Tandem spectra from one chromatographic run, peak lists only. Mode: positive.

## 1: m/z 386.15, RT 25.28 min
{"productMz": [264.986, 330.393, 344.267, 345.008, 367.430, 368.391, 369.116],
 "ab": [1, 2, 1, 1, 3, 2, 100]}

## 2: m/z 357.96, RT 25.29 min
{"productMz": [183.984, 238.816, 273.196, 276.130, 281.021, 284.190, 301.253, 313.087, 314.362, 315.353, 316.868, 339.253, 340.319, 341.147],
 "ab": [2, 4, 2, 3, 2, 2, 6, 3, 3, 5, 100, 6, 7, 4]}

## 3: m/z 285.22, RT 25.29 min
{"productMz": [109.010, 163.177, 187.041, 188.987, 203.165, 216.860, 225.214, 226.961, 228.120, 243.228, 257.104, 267.006, 268.128, 285.219],
 "ab": [21, 20, 32, 28, 33, 59, 27, 22, 24, 45, 23, 36, 17, 100]}

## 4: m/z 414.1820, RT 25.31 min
{"productMz": [188.910, 255.986, 258.953, 301.224, 329.087, 331.291, 354.423, 369.146, 371.326, 372.449, 395.336, 396.429, 397.153, 399.063],
 "ab": [8, 5, 5, 40, 7, 9, 12, 100, 6, 24, 26, 61, 64, 6]}

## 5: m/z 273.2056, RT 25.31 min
{"productMz": [109.088, 129.036, 143.020, 160.951, 185.168, 198.980, 217.003, 227.931, 231.148, 241.051, 255.118, 255.912, 258.289, 259.072],
 "ab": [5, 5, 17, 37, 11, 55, 18, 22, 7, 100, 22, 4, 9, 25]}

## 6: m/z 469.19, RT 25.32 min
{"productMz": [216.096, 292.192, 302.193, 321.972, 330.299, 333.319, 356.222, 357.140, 368.995, 383.322, 409.257, 428.382, 437.123, 451.378],
 "ab": [21, 27, 19, 22, 20, 23, 19, 37, 30, 27, 72, 63, 34, 100]}

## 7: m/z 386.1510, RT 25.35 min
{"productMz": [198.950, 256.969, 305.343, 326.196, 329.057, 330.401, 341.005, 342.980, 345.780, 359.245, 359.990, 369.216, 370.038, 378.014],
 "ab": [1, 2, 2, 2, 3, 2, 7, 3, 3, 4, 3, 3, 100, 12]}

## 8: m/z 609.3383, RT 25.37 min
{"productMz": [335.303, 375.324, 391.455, 395.319, 414.275, 488.844, 526.684, 549.440, 563.071, 564.702, 567.900, 577.340, 590.505, 591.293],
 "ab": [29, 34, 45, 34, 62, 27, 32, 100, 37, 58, 34, 33, 64, 53]}

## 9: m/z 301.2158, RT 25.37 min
{"productMz": [142.965, 160.127, 168.107, 170.211, 173.083, 174.128, 184.065, 185.072, 242.297, 254.928, 256.049, 284.134, 285.177, 287.039],
 "ab": [2, 4, 2, 3, 61, 89, 2, 3, 5, 7, 100, 23, 4, 2]}

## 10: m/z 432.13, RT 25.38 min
{"productMz": [210.979, 270.019, 309.807, 317.140, 330.888, 332.250, 357.304, 360.335, 376.151, 387.142, 391.291, 409.002, 413.246, 414.251],
 "ab": [6, 30, 5, 9, 5, 5, 8, 6, 8, 8, 44, 34, 100, 62]}

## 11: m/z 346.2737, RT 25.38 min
{"productMz": [104.998, 118.075, 131.145, 161.002, 177.105, 200.076, 211.117, 223.177, 240.254, 240.945, 257.205, 264.119, 265.277, 329.081],
 "ab": [16, 26, 17, 9, 14, 28, 6, 12, 7, 8, 47, 100, 7, 10]}

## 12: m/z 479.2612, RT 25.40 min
{"productMz": [183.054, 204.981, 255.017, 317.147, 318.115, 319.218, 366.000, 367.160, 368.271, 396.348, 410.923, 419.065, 443.318, 461.283],
 "ab": [2, 4, 2, 22, 20, 7, 4, 100, 5, 3, 3, 3, 2, 5]}

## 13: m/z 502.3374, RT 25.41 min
{"productMz": [268.323, 295.145, 308.369, 316.866, 420.390, 430.403, 455.745, 456.885, 457.831, 460.747, 461.403, 470.214, 484.320, 485.173],
 "ab": [2, 100, 2, 16, 3, 2, 2, 50, 2, 2, 2, 3, 3, 12]}

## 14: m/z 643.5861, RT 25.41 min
{"productMz": [235.004, 347.036, 405.109, 459.008, 476.124, 489.140, 499.198, 534.338, 561.106, 582.810, 597.238, 601.695, 607.286, 625.615],
 "ab": [82, 27, 40, 85, 55, 62, 41, 69, 100, 81, 37, 26, 56, 41]}

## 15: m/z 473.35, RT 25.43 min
{"productMz": [217.820, 233.198, 263.280, 295.247, 333.135, 367.302, 369.770, 413.248, 421.309, 431.272, 432.075, 455.299, 456.184, 464.934],
 "ab": [6, 5, 5, 5, 3, 6, 5, 92, 6, 100, 6, 26, 5, 3]}

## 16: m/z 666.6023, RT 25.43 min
{"productMz": [313.290, 369.101, 383.198, 448.270, 533.313, 598.284, 599.023, 606.405, 607.441, 608.089, 630.536, 645.801, 652.317, 660.989],
 "ab": [25, 23, 12, 22, 19, 35, 26, 49, 100, 14, 28, 17, 13, 12]}

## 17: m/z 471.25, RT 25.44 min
{"productMz": [176.932, 217.993, 308.343, 318.294, 319.151, 334.745, 365.256, 380.253, 410.287, 429.272, 430.015, 435.352, 447.899, 453.481],
 "ab": [9, 49, 4, 4, 4, 6, 6, 5, 9, 4, 100, 6, 8, 19]}

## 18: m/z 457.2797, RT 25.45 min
{"productMz": [283.076, 287.975, 289.320, 295.219, 296.248, 359.432, 390.125, 398.389, 422.391, 423.458, 429.192, 439.289, 440.322, 441.073],
 "ab": [5, 4, 11, 71, 72, 5, 6, 5, 5, 4, 5, 21, 7, 100]}

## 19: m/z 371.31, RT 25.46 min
{"productMz": [110.979, 128.934, 146.930, 227.867, 234.961, 240.842, 258.961, 286.968, 328.073, 329.026, 330.043, 352.255, 353.255, 362.879],
 "ab": [4, 20, 19, 3, 3, 10, 44, 3, 20, 100, 10, 4, 16, 2]}

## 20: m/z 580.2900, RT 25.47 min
{"productMz": [280.906, 326.810, 413.145, 457.245, 460.390, 480.427, 498.159, 498.901, 499.745, 519.229, 520.446, 521.256, 561.300, 562.350],
 "ab": [8, 7, 11, 7, 9, 10, 11, 16, 9, 100, 19, 8, 11, 27]}

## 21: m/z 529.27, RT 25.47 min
{"productMz": [230.195, 262.198, 285.165, 303.365, 350.214, 400.896, 451.368, 468.560, 469.243, 472.786, 485.177, 511.256, 513.902, 514.516],
 "ab": [13, 15, 48, 15, 26, 18, 9, 9, 12, 8, 17, 100, 39, 18]}

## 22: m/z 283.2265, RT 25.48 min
{"productMz": [98.999, 112.857, 119.155, 121.103, 124.832, 135.046, 155.026, 167.157, 233.002, 241.106, 241.925, 251.107, 265.215, 269.240],
 "ab": [3, 3, 2, 7, 2, 3, 3, 2, 10, 2, 8, 100, 14, 2]}

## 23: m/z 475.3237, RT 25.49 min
{"productMz": [296.344, 363.090, 394.940, 414.304, 415.384, 418.401, 419.159, 428.926, 431.435, 432.276, 433.194, 457.365, 458.357, 475.322],
 "ab": [1, 3, 1, 4, 1, 1, 10, 1, 3, 2, 2, 8, 4, 100]}

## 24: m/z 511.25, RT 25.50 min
{"productMz": [229.227, 333.118, 365.122, 373.259, 391.302, 429.230, 443.139, 453.396, 463.124, 484.677, 492.314, 493.224, 494.502, 495.321],
 "ab": [25, 100, 7, 4, 15, 6, 7, 5, 3, 6, 4, 32, 6, 7]}

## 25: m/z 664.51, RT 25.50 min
{"productMz": [212.165, 409.336, 451.436, 453.458, 552.297, 558.893, 578.314, 587.025, 605.470, 607.204, 608.352, 619.168, 627.842, 645.576],
 "ab": [100, 19, 20, 94, 29, 31, 16, 44, 30, 19, 47, 18, 43, 55]}

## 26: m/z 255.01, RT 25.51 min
{"productMz": [87.889, 109.042, 130.159, 159.123, 171.111, 173.166, 195.157, 210.829, 212.202, 213.045, 214.037, 219.276, 226.085, 237.016],
 "ab": [100, 8, 18, 8, 14, 23, 9, 8, 13, 35, 12, 8, 10, 41]}

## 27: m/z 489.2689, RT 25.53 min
{"productMz": [225.188, 265.255, 286.209, 297.240, 311.170, 347.132, 364.178, 378.097, 385.151, 406.412, 429.195, 448.210, 471.013, 471.741],
 "ab": [6, 6, 7, 6, 100, 9, 5, 6, 5, 10, 6, 17, 10, 9]}

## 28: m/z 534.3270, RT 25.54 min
{"productMz": [317.334, 320.369, 346.908, 355.316, 357.002, 358.065, 367.360, 445.364, 452.315, 477.225, 496.151, 498.492, 515.282, 517.593],
 "ab": [64, 34, 47, 41, 35, 50, 51, 58, 92, 72, 72, 48, 100, 94]}

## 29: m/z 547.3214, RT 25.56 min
{"productMz": [201.182, 246.099, 361.065, 385.068, 386.661, 430.883, 462.285, 465.510, 487.197, 488.315, 505.594, 511.091, 512.390, 529.018],
 "ab": [11, 15, 12, 26, 17, 18, 26, 14, 33, 12, 14, 18, 17, 100]}

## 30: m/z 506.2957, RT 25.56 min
{"productMz": [294.258, 299.186, 311.121, 312.154, 320.368, 381.344, 421.343, 424.482, 447.201, 461.938, 462.530, 489.137, 491.263, 498.682],
 "ab": [3, 3, 63, 100, 2, 7, 8, 2, 11, 2, 5, 14, 4, 3]}

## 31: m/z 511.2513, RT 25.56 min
{"productMz": [233.161, 283.838, 333.076, 334.251, 345.176, 349.763, 351.088, 408.367, 431.201, 454.416, 467.151, 484.232, 494.397, 503.312],
 "ab": [13, 10, 38, 100, 14, 9, 11, 10, 15, 9, 17, 10, 16, 13]}

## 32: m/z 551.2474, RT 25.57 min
{"productMz": [325.201, 329.303, 341.157, 431.388, 482.899, 483.469, 489.683, 491.320, 495.517, 503.997, 509.711, 523.507, 532.308, 533.150],
 "ab": [100, 10, 27, 8, 11, 9, 9, 11, 8, 7, 12, 11, 8, 67]}

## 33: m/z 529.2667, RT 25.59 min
{"productMz": [295.137, 303.886, 363.949, 368.203, 390.694, 424.894, 438.250, 474.947, 485.481, 486.339, 488.482, 511.612, 512.278, 514.831],
 "ab": [46, 55, 41, 39, 55, 45, 38, 23, 42, 38, 62, 80, 71, 100]}

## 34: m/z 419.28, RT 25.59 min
{"productMz": [186.225, 236.978, 242.076, 267.310, 293.127, 322.344, 334.248, 347.336, 363.255, 376.383, 387.037, 389.308, 401.056, 402.155],
 "ab": [6, 5, 4, 5, 100, 5, 7, 6, 26, 20, 4, 8, 28, 4]}

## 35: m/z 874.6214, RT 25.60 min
{"productMz": [369.173, 511.391, 579.317, 636.333, 686.230, 774.379, 803.378, 814.649, 856.118, 857.055],
 "ab": [18, 9, 25, 4, 48, 63, 14, 22, 100, 29]}

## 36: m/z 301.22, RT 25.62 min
{"productMz": [134.915, 145.160, 159.127, 163.168, 173.073, 185.053, 195.167, 237.143, 241.165, 245.104, 255.152, 265.219, 273.144, 283.141],
 "ab": [3, 3, 5, 3, 100, 3, 4, 3, 6, 6, 96, 11, 3, 41]}

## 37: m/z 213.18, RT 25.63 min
{"productMz": [94.953, 118.909, 123.159, 152.190, 153.076, 157.125, 169.059, 170.107, 171.110, 172.045, 195.095],
 "ab": [2, 4, 1, 3, 5, 2, 1, 28, 100, 2, 13]}

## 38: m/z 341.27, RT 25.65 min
{"productMz": [179.050, 182.994, 210.051, 211.231, 228.221, 263.276, 280.262, 281.330, 285.225, 295.048, 298.362, 323.179, 323.772, 326.167],
 "ab": [14, 11, 15, 22, 15, 32, 29, 43, 21, 10, 100, 94, 11, 11]}

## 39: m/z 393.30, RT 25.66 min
{"productMz": [149.069, 150.034, 183.037, 225.063, 237.086, 267.118, 281.193, 292.934, 348.994, 351.337, 352.332, 356.763, 367.040, 374.971],
 "ab": [69, 35, 21, 21, 22, 28, 100, 34, 26, 29, 25, 20, 25, 56]}

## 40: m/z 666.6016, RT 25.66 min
{"productMz": [263.240, 354.108, 369.902, 417.227, 481.176, 542.151, 547.517, 574.265, 585.222, 606.057, 607.393, 608.418, 611.360, 631.025],
 "ab": [4, 3, 3, 4, 5, 4, 5, 6, 5, 5, 100, 26, 3, 10]}

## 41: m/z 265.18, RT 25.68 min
{"productMz": [110.894, 130.956, 153.083, 165.201, 166.072, 167.006, 182.992, 199.252, 209.058, 210.099, 222.213, 223.179, 237.089, 247.229],
 "ab": [4, 4, 10, 6, 11, 70, 3, 21, 100, 3, 4, 8, 5, 19]}

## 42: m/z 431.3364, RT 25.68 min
{"productMz": [137.013, 146.002, 226.944, 267.248, 277.296, 295.045, 307.179, 348.808, 361.218, 362.801, 371.149, 389.128, 413.291, 414.075],
 "ab": [2, 2, 3, 3, 2, 4, 2, 2, 3, 21, 3, 2, 100, 9]}

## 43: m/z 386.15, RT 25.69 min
{"productMz": [132.847, 137.085, 238.200, 260.059, 263.103, 278.226, 280.828, 317.035, 344.250, 344.989, 352.164, 354.231, 368.276, 369.195],
 "ab": [2, 3, 4, 2, 3, 4, 6, 2, 7, 5, 2, 3, 7, 100]}

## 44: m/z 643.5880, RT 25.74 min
{"productMz": [185.161, 344.072, 349.225, 393.241, 405.254, 466.317, 468.181, 513.232, 523.296, 533.080, 542.220, 597.226, 624.773, 625.278],
 "ab": [17, 33, 32, 17, 48, 17, 26, 23, 26, 17, 67, 66, 100, 19]}

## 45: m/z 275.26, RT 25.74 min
{"productMz": [89.051, 105.015, 106.923, 167.985, 169.147, 177.178, 198.958, 201.029, 215.174, 217.224, 230.129, 230.981, 233.194, 257.289],
 "ab": [31, 8, 100, 18, 15, 5, 6, 7, 5, 6, 7, 10, 10, 26]}

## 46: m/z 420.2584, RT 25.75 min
{"productMz": [219.248, 263.218, 293.234, 294.167, 311.318, 321.293, 333.222, 338.305, 352.994, 360.960, 374.326, 388.018, 392.384, 402.477],
 "ab": [10, 9, 100, 17, 9, 15, 12, 16, 16, 10, 11, 9, 11, 23]}

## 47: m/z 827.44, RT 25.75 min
{"productMz": [425.240, 434.983, 495.489, 563.317, 567.335, 658.490, 690.712, 715.119, 726.577, 733.557, 747.702, 790.956, 791.579, 809.451],
 "ab": [71, 70, 52, 71, 59, 42, 96, 26, 50, 84, 23, 21, 47, 100]}

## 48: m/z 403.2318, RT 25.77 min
{"productMz": [208.768, 218.255, 272.887, 273.907, 276.166, 279.027, 305.160, 322.162, 328.915, 329.935, 345.106, 362.054, 363.033, 386.188],
 "ab": [2, 3, 5, 3, 2, 2, 2, 2, 29, 100, 2, 12, 2, 2]}

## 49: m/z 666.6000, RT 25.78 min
{"productMz": [419.033, 436.445, 487.480, 503.852, 547.426, 582.815, 597.825, 604.375, 606.354, 607.178, 619.755, 629.832, 630.902, 649.262],
 "ab": [31, 12, 18, 23, 65, 17, 10, 20, 74, 100, 18, 14, 17, 12]}

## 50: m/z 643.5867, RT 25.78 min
{"productMz": [190.995, 317.112, 344.111, 383.087, 451.874, 500.430, 510.086, 526.802, 571.210, 598.404, 605.868, 609.248, 613.747, 635.432],
 "ab": [31, 26, 41, 100, 26, 54, 43, 52, 26, 74, 30, 46, 31, 69]}

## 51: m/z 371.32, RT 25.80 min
{"productMz": [110.927, 128.941, 146.952, 226.904, 240.956, 252.949, 258.994, 311.006, 328.074, 329.037, 330.111, 353.157, 353.980, 371.321],
 "ab": [15, 73, 80, 7, 28, 15, 100, 10, 20, 62, 12, 30, 14, 12]}

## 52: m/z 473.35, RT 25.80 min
{"productMz": [134.964, 295.214, 327.313, 345.295, 393.314, 399.160, 413.282, 426.367, 430.325, 431.200, 446.068, 454.287, 455.195, 456.078],
 "ab": [3, 7, 2, 3, 2, 2, 84, 2, 4, 100, 2, 4, 14, 2]}

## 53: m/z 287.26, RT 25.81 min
{"productMz": [97.079, 156.112, 161.024, 163.882, 199.054, 213.184, 218.893, 227.068, 230.998, 247.313, 258.178, 259.062, 269.011, 272.331],
 "ab": [8, 14, 12, 8, 9, 23, 18, 41, 24, 8, 18, 9, 100, 12]}

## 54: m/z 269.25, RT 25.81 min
{"productMz": [106.959, 135.079, 139.019, 155.140, 163.210, 171.054, 181.121, 195.194, 197.165, 213.117, 214.021, 237.166, 241.128, 251.055],
 "ab": [18, 5, 3, 3, 4, 2, 3, 4, 2, 4, 2, 100, 3, 13]}

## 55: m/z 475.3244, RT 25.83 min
{"productMz": [295.289, 363.276, 365.357, 414.329, 415.285, 419.017, 431.262, 432.316, 433.238, 457.380, 458.341],
 "ab": [5, 8, 7, 16, 17, 23, 20, 34, 15, 100, 20]}

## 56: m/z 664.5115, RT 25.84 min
{"productMz": [212.190, 271.172, 377.341, 400.084, 453.430, 498.494, 545.501, 552.620, 582.456, 605.373, 608.165, 619.055, 628.984, 646.320],
 "ab": [100, 10, 14, 12, 64, 11, 18, 8, 10, 46, 52, 18, 15, 20]}

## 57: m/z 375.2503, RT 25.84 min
{"productMz": [213.100, 227.888, 249.133, 249.963, 276.225, 292.199, 292.960, 314.765, 327.812, 331.330, 332.741, 343.293, 345.758, 357.220],
 "ab": [89, 18, 53, 21, 17, 66, 68, 40, 19, 17, 24, 22, 17, 100]}

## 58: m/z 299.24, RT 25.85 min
{"productMz": [96.915, 110.983, 123.005, 157.068, 165.128, 199.069, 217.211, 253.041, 257.111, 257.978, 263.087, 281.274, 282.117, 285.060],
 "ab": [12, 26, 14, 13, 15, 14, 29, 38, 26, 19, 34, 100, 14, 13]}

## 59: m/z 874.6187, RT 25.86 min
{"productMz": [749.279, 755.389, 759.046, 811.167, 839.326, 857.290],
 "ab": [100, 61, 14, 5, 29, 15]}

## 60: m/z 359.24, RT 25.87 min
{"productMz": [209.037, 233.137, 264.213, 276.120, 278.143, 289.214, 313.320, 315.282, 317.016, 317.948, 318.981, 327.219, 341.237, 342.206],
 "ab": [11, 17, 15, 20, 49, 16, 15, 18, 31, 100, 19, 11, 57, 24]}

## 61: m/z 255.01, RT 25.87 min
{"productMz": [87.921, 130.055, 137.072, 149.056, 165.042, 171.213, 173.175, 179.142, 185.001, 212.970, 213.949, 219.045, 237.090, 239.236],
 "ab": [100, 15, 9, 45, 11, 13, 24, 16, 10, 24, 13, 16, 28, 10]}

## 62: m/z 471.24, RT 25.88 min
{"productMz": [176.875, 218.003, 234.074, 319.156, 355.169, 384.281, 403.213, 410.210, 424.141, 425.018, 430.005, 447.747, 453.320, 454.116],
 "ab": [18, 93, 8, 7, 7, 7, 15, 12, 9, 10, 100, 22, 30, 23]}

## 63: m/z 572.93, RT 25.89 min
{"productMz": [212.123, 271.094, 316.851, 317.907, 318.848, 438.058, 473.225, 526.828, 537.466, 538.821, 545.192, 545.919, 554.532, 555.260],
 "ab": [4, 4, 34, 18, 100, 3, 3, 4, 6, 3, 3, 3, 5, 9]}

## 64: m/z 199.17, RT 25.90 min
{"productMz": [68.964, 69.929, 82.009, 82.918, 83.948, 97.015, 97.873, 107.073, 110.966, 121.926, 130.980, 152.865, 156.980, 180.909],
 "ab": [12, 3, 10, 3, 5, 9, 3, 7, 100, 6, 5, 4, 4, 15]}

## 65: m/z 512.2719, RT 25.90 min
{"productMz": [334.089, 335.366, 345.280, 366.217, 384.258, 429.953, 431.140, 451.478, 456.559, 458.221, 466.422, 493.218, 494.224, 494.837],
 "ab": [27, 28, 25, 34, 30, 55, 28, 100, 37, 40, 29, 51, 92, 24]}

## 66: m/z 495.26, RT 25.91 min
{"productMz": [156.874, 205.025, 295.204, 317.260, 333.063, 334.130, 335.165, 383.116, 384.304, 432.382, 435.247, 453.149, 465.857, 477.314],
 "ab": [5, 5, 2, 9, 12, 16, 8, 100, 2, 2, 4, 7, 3, 5]}

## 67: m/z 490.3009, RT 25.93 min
{"productMz": [152.173, 212.093, 213.169, 278.007, 321.915, 361.313, 408.452, 427.213, 431.402, 443.357, 448.334, 463.700, 472.233, 473.306],
 "ab": [4, 100, 5, 3, 4, 3, 5, 5, 2, 3, 3, 3, 7, 41]}

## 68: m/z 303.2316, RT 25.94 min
{"productMz": [161.153, 175.150, 189.173, 201.040, 207.073, 215.137, 221.144, 243.138, 247.057, 257.153, 261.116, 267.198, 285.306, 303.228],
 "ab": [21, 21, 18, 18, 15, 17, 24, 22, 22, 32, 25, 52, 100, 39]}

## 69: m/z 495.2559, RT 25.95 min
{"productMz": [205.096, 210.198, 317.148, 318.321, 333.137, 334.174, 335.185, 336.110, 383.135, 384.180, 450.550, 454.821, 477.362, 478.110],
 "ab": [3, 2, 3, 12, 8, 18, 25, 9, 54, 100, 4, 3, 5, 3]}

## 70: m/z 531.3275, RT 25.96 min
{"productMz": [178.996, 323.233, 407.748, 415.093, 430.903, 450.160, 450.941, 473.386, 485.174, 486.369, 487.499, 489.002, 511.913, 512.541],
 "ab": [34, 39, 34, 49, 71, 41, 81, 100, 40, 31, 45, 68, 44, 77]}

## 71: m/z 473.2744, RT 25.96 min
{"productMz": [134.977, 136.081, 277.148, 295.106, 296.090, 413.311, 414.273, 431.412, 432.368, 456.385, 457.325],
 "ab": [17, 1, 5, 100, 19, 6, 2, 6, 3, 1, 8]}

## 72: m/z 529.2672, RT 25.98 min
{"productMz": [212.231, 266.265, 285.225, 303.120, 351.372, 393.335, 394.998, 415.406, 422.179, 431.449, 483.192, 486.259, 510.794, 511.464],
 "ab": [13, 11, 45, 71, 17, 9, 10, 10, 12, 10, 22, 10, 36, 100]}

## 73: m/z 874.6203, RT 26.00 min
{"productMz": [581.262, 617.776, 691.642, 728.278, 738.366, 815.250, 857.118],
 "ab": [56, 94, 100, 19, 31, 7, 44]}

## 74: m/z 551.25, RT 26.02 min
{"productMz": [214.234, 325.240, 331.024, 341.117, 421.217, 431.392, 453.267, 473.107, 488.343, 491.397, 507.232, 532.337, 533.094, 541.560],
 "ab": [3, 100, 3, 5, 3, 5, 4, 5, 3, 14, 4, 3, 31, 3]}

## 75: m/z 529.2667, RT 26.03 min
{"productMz": [237.075, 285.260, 304.319, 316.919, 330.681, 348.225, 394.909, 410.117, 415.165, 419.227, 451.018, 511.411, 512.374, 513.409],
 "ab": [8, 15, 18, 11, 12, 14, 25, 9, 19, 13, 11, 22, 100, 11]}

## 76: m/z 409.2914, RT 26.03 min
{"productMz": [145.161, 261.247, 281.177, 293.291, 297.142, 325.140, 345.950, 350.926, 367.186, 368.725, 377.196, 381.314, 391.263, 392.071],
 "ab": [14, 10, 81, 14, 100, 22, 18, 12, 11, 10, 22, 11, 85, 22]}

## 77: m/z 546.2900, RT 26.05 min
{"productMz": [212.255, 285.005, 303.041, 333.264, 348.909, 389.057, 463.418, 488.221, 500.146, 509.760, 511.258, 527.385, 528.317, 528.874],
 "ab": [44, 30, 57, 15, 15, 23, 17, 24, 15, 16, 62, 22, 100, 98]}

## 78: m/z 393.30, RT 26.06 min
{"productMz": [142.988, 150.012, 169.003, 265.247, 267.085, 280.121, 281.166, 285.321, 311.364, 313.834, 325.127, 360.341, 375.353, 376.225],
 "ab": [14, 18, 23, 18, 36, 13, 100, 15, 17, 14, 17, 13, 75, 15]}

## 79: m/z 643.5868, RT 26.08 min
{"productMz": [212.167, 375.146, 508.854, 535.509, 575.243, 583.560, 585.598, 587.063, 605.258, 607.240, 608.088, 625.152, 626.261, 629.219],
 "ab": [20, 38, 38, 39, 24, 47, 50, 18, 70, 100, 78, 40, 22, 26]}

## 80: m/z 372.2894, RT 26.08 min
{"productMz": [113.998, 128.912, 147.066, 203.261, 241.818, 259.067, 260.015, 271.257, 299.295, 313.297, 316.216, 327.244, 354.206, 355.347],
 "ab": [9, 18, 24, 15, 9, 31, 37, 19, 8, 17, 10, 100, 30, 11]}

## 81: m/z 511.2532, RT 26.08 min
{"productMz": [211.081, 265.029, 285.357, 325.150, 333.034, 365.050, 382.982, 428.348, 429.124, 447.397, 451.186, 453.223, 493.244, 494.124],
 "ab": [32, 25, 90, 46, 99, 100, 28, 33, 43, 56, 31, 25, 69, 70]}

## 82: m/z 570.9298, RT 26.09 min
{"productMz": [247.160, 283.352, 316.903, 317.922, 318.987, 357.747, 437.241, 473.242, 479.223, 490.347, 525.883, 545.000, 553.164, 554.407],
 "ab": [2, 5, 100, 34, 12, 2, 3, 4, 2, 4, 6, 3, 8, 5]}

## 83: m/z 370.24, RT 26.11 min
{"productMz": [135.068, 149.010, 163.175, 191.071, 227.070, 327.119, 328.060, 329.227, 352.330, 353.137],
 "ab": [9, 8, 2, 100, 4, 15, 45, 4, 3, 2]}

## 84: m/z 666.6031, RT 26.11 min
{"productMz": [287.100, 411.219, 455.495, 547.480, 548.485, 589.476, 599.280, 607.378, 608.346, 609.482, 624.016, 649.569, 652.191, 657.476],
 "ab": [10, 11, 19, 41, 22, 11, 18, 100, 23, 23, 21, 12, 22, 11]}

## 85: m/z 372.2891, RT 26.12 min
{"productMz": [114.101, 147.022, 204.258, 257.045, 259.271, 260.171, 271.144, 273.166, 313.310, 316.105, 327.293, 328.349, 354.233, 355.182],
 "ab": [14, 22, 5, 11, 12, 15, 21, 7, 24, 5, 100, 37, 26, 26]}

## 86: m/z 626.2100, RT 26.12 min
{"productMz": [264.140, 265.211, 373.225, 374.398, 396.393, 411.254, 414.212, 417.384, 545.439, 555.480, 557.757, 593.315, 607.187, 608.212],
 "ab": [48, 39, 84, 70, 50, 65, 74, 70, 52, 39, 46, 40, 87, 100]}

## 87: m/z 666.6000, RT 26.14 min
{"productMz": [345.197, 487.338, 500.377, 512.985, 517.390, 530.051, 547.125, 581.684, 594.233, 606.410, 607.498, 620.318, 631.285, 649.056],
 "ab": [12, 33, 15, 13, 17, 18, 21, 18, 14, 52, 100, 21, 30, 45]}

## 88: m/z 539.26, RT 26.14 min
{"productMz": [253.103, 254.132, 301.197, 359.226, 376.264, 389.216, 410.787, 457.228, 459.309, 479.303, 493.098, 493.804, 502.805, 522.446],
 "ab": [100, 11, 7, 4, 6, 5, 16, 5, 7, 5, 5, 4, 14, 5]}

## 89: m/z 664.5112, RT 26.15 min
{"productMz": [212.255, 213.260, 316.958, 382.724, 453.348, 454.475, 520.160, 546.439, 553.222, 603.731, 605.449, 606.510, 646.806, 647.330],
 "ab": [100, 48, 18, 18, 23, 20, 17, 14, 13, 11, 62, 33, 11, 26]}

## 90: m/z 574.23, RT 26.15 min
{"productMz": [270.840, 289.158, 295.027, 316.887, 318.863, 320.000, 320.844, 345.207, 412.231, 497.203, 507.584, 555.532, 556.285, 557.404],
 "ab": [100, 16, 21, 20, 82, 48, 71, 36, 28, 16, 15, 27, 21, 16]}

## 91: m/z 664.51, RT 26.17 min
{"productMz": [212.191, 452.139, 453.238, 486.320, 543.409, 552.484, 605.326, 607.520, 608.448, 618.233, 619.397, 628.143, 646.263, 647.473],
 "ab": [100, 7, 78, 11, 9, 6, 30, 7, 75, 9, 14, 6, 12, 9]}

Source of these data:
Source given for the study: sea water
Instrument: TSQ Vantage (Thermo Scientific)
Material: surface seawater
Setting: coastal bay, surface water
Method: reverse phase LC, TSQ Vantage SRM, ESI
Project: MetaboLights MTBLS293 - GNPS Metabolites from surface seawater collected in Narragansett Bay
Keywords: sea water
